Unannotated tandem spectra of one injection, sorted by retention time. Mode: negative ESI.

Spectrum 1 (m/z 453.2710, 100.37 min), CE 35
391.475:21 395.400:5 407.278:100 408.447:6 409.415:19 434.714:6 435.428:59

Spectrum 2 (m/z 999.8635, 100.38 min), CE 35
512.937:24 524.993:8 615.183:8 669.184:17 749.782:9 785.898:16 841.641:16 895.186:13 915.264:14 937.938:18 981.405:100 982.306:85 982.927:27 999.862:13

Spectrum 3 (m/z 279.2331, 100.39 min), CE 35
234.735:6 251.139:8 261.201:100

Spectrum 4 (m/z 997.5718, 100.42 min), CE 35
469.941:14 581.737:28 599.491:13 713.279:14 743.861:29 769.566:19 782.055:17 809.266:20 868.990:28 933.056:18 950.091:17 979.673:100 980.376:56 981.194:23

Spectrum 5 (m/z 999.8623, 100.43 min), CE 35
370.906:7 527.025:6 715.436:16 755.546:11 778.344:13 843.464:9 864.769:11 897.087:16 909.462:6 911.181:9 937.621:5 955.377:5 981.412:100 982.335:38

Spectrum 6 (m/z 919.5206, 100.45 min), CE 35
413.279:5 431.291:9 487.396:11 505.359:19 755.549:4 773.500:100

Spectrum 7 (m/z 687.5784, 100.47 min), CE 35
641.594:100 642.861:5 643.551:9 669.273:6

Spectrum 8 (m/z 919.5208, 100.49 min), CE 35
413.377:5 431.347:9 487.347:9 505.395:22 755.492:5 773.428:100

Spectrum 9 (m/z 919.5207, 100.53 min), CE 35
413.336:6 431.317:8 487.333:11 505.301:20 755.377:5 773.481:100

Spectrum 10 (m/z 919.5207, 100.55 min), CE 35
413.212:6 431.355:8 487.521:5 488.495:5 505.429:8 506.390:9 773.556:19 774.480:100

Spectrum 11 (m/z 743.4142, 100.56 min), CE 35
277.329:9 412.284:100 413.276:33 429.315:4 447.332:7 707.188:84 724.493:9 725.412:7

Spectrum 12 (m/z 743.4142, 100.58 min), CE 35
211.048:4 277.254:9 412.321:100 413.390:29 429.200:5 447.198:4 707.305:74 724.505:7 725.534:7

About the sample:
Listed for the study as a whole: Petroselinum crispum, blank sample
MS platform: LTQ-FT (Thermo Fisher Scientific)
Sample: treatment: greenhouse grown; tissue: shoot; cultivar: Paramount
Title: LC-MS analysis of parsley
Accession: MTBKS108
